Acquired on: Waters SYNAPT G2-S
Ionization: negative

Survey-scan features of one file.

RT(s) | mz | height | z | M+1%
818 | 173.997 | 3.0e2 | - | -
823 | 121.029 | 3.1e3 | - | -
823 | 207.993 | 2.2e3 | - | -
823 | 168.988 | 1.4e3 | - | -
823 | 194.904 | 1.4e3 | - | -
823 | 215.001 | 1.0e3 | - | -
823 | 244.886 | 9.3e2 | - | -
823 | 184.876 | 8.6e2 | - | -
823 | 212.985 | 7.4e2 | - | -
823 | 205.978 | 7.0e2 | - | -
823 | 215.990 | 7.0e2 | - | -
823 | 277.950 | 6.3e2 | - | -
823 | 238.869 | 5.8e2 | - | -
823 | 199.007 | 5.0e2 | - | -
823 | 233.961 | 4.6e2 | - | -
823 | 411.974 | 4.3e2 | - | -
823 | 277.000 | 4.0e2 | - | -
823 | 312.871 | 3.4e2 | - | -
827 | 422.977 | 2.1e3 | 1 | 23
827 | 196.884 | 1.2e3 | - | -
827 | 320.033 | 9.0e2 | - | -
827 | 332.856 | 7.6e2 | - | -
827 | 438.971 | 7.1e2 | - | -
827 | 336.028 | 5.7e2 | - | -
827 | 631.170 | 4.7e2 | - | -
827 | 231.014 | 3.9e2 | - | -
827 | 400.843 | 3.7e2 | - | -
827 | 258.914 | 3.7e2 | - | -
827 | 173.870 | 2.9e2 | - | -
827 | 330.877 | 2.6e2 | - | -
827 | 158.082 | 2.0e2 | - | -
831 | 246.867 | 4.6e2 | - | -
831 | 314.851 | 2.8e2 | - | -
831 | 232.922 | 2.6e2 | - | -
835 | 307.853 | 6.6e2 | - | -
835 | 323.853 | 6.0e2 | - | -
835 | 206.972 | 4.3e2 | - | -
835 | 311.830 | 3.0e2 | - | -
835 | 406.800 | 2.8e2 | - | -
835 | 155.951 | 2.8e2 | - | -
835 | 247.891 | 2.2e2 | - | -
835 | 373.860 | 1.8e2 | - | -
838 | 270.827 | 1.5e3 | - | -
838 | 426.792 | 9.5e2 | - | -
838 | 271.873 | 7.5e2 | - | -
838 | 335.827 | 3.9e2 | - | -
838 | 527.795 | 3.6e2 | - | -
838 | 483.764 | 3.6e2 | - | -
838 | 377.794 | 3.1e2 | - | -
838 | 272.879 | 2.8e2 | - | -
838 | 307.887 | 2.6e2 | - | -
843 | 358.806 | 8.3e2 | - | -
843 | 451.794 | 5.5e2 | - | -
843 | 272.826 | 5.3e2 | - | -
843 | 381.796 | 4.1e2 | - | -
843 | 249.833 | 3.4e2 | - | -
843 | 379.815 | 3.3e2 | - | -
843 | 508.751 | 3.0e2 | - | -
843 | 303.845 | 3.0e2 | - | -
843 | 488.762 | 2.4e2 | - | -
846 | 247.838 | 1.9e3 | - | -
846 | 315.823 | 1.6e3 | - | -
846 | 492.798 | 6.0e2 | - | -
846 | 256.911 | 3.5e2 | - | -
846 | 314.853 | 3.4e2 | - | -
846 | 568.720 | 3.2e2 | - | -
846 | 390.776 | 3.1e2 | - | -
846 | 242.882 | 3.1e2 | - | -
846 | 418.841 | 2.9e2 | - | -
846 | 452.807 | 2.7e2 | - | -
851 | 383.810 | 7.0e2 | - | -
851 | 389.766 | 6.8e2 | - | -
851 | 595.691 | 4.2e2 | - | -
851 | 232.873 | 3.9e2 | - | -
851 | 188.925 | 3.8e2 | - | -
851 | 498.757 | 3.0e2 | - | -
851 | 278.878 | 2.8e2 | - | -
851 | 530.725 | 2.7e2 | - | -
851 | 135.902 | 2.5e2 | - | -
851 | 422.815 | 2.1e2 | - | -
851 | 261.887 | 2.1e2 | - | -
851 | 293.858 | 2.0e2 | - | -
851 | 393.823 | 2.0e2 | - | -
851 | 529.736 | 1.6e2 | - | -
855 | 271.834 | 6.8e2 | - | -
855 | 403.812 | 2.2e2 | - | -
855 | 367.803 | 2.1e2 | - | -
859 | 415.781 | 9.5e2 | - | -
859 | 387.786 | 7.2e2 | - | -
859 | 358.837 | 4.8e2 | - | -
859 | 523.757 | 4.6e2 | - | -
859 | 375.815 | 3.2e2 | - | -
859 | 244.878 | 3.2e2 | - | -
859 | 489.723 | 2.9e2 | - | -
859 | 317.819 | 2.8e2 | - | -
859 | 274.892 | 2.4e2 | - | -
859 | 624.793 | 2.1e2 | - | -
863 | 380.819 | 5.9e2 | - | -
863 | 169.897 | 5.1e2 | - | -
863 | 432.748 | 4.1e2 | - | -
863 | 385.870 | 3.1e2 | - | -
863 | 146.932 | 2.9e2 | - | -
863 | 142.940 | 2.8e2 | - | -
863 | 307.872 | 2.7e2 | - | -
863 | 580.702 | 2.7e2 | - | -
863 | 353.851 | 2.5e2 | - | -
866 | 529.782 | 2.7e2 | - | -
871 | 359.848 | 7.7e2 | - | -
871 | 383.827 | 3.4e2 | - | -
871 | 225.868 | 2.9e2 | - | -
871 | 591.744 | 2.3e2 | - | -
871 | 202.902 | 2.0e2 | - | -
874 | 532.811 | 3.9e2 | - | -
874 | 465.762 | 3.2e2 | - | -
874 | 551.759 | 2.9e2 | - | -
874 | 307.890 | 2.8e2 | - | -
874 | 562.769 | 2.3e2 | - | -
879 | 143.936 | 2.9e2 | - | -
882 | 285.907 | 2.7e2 | - | -
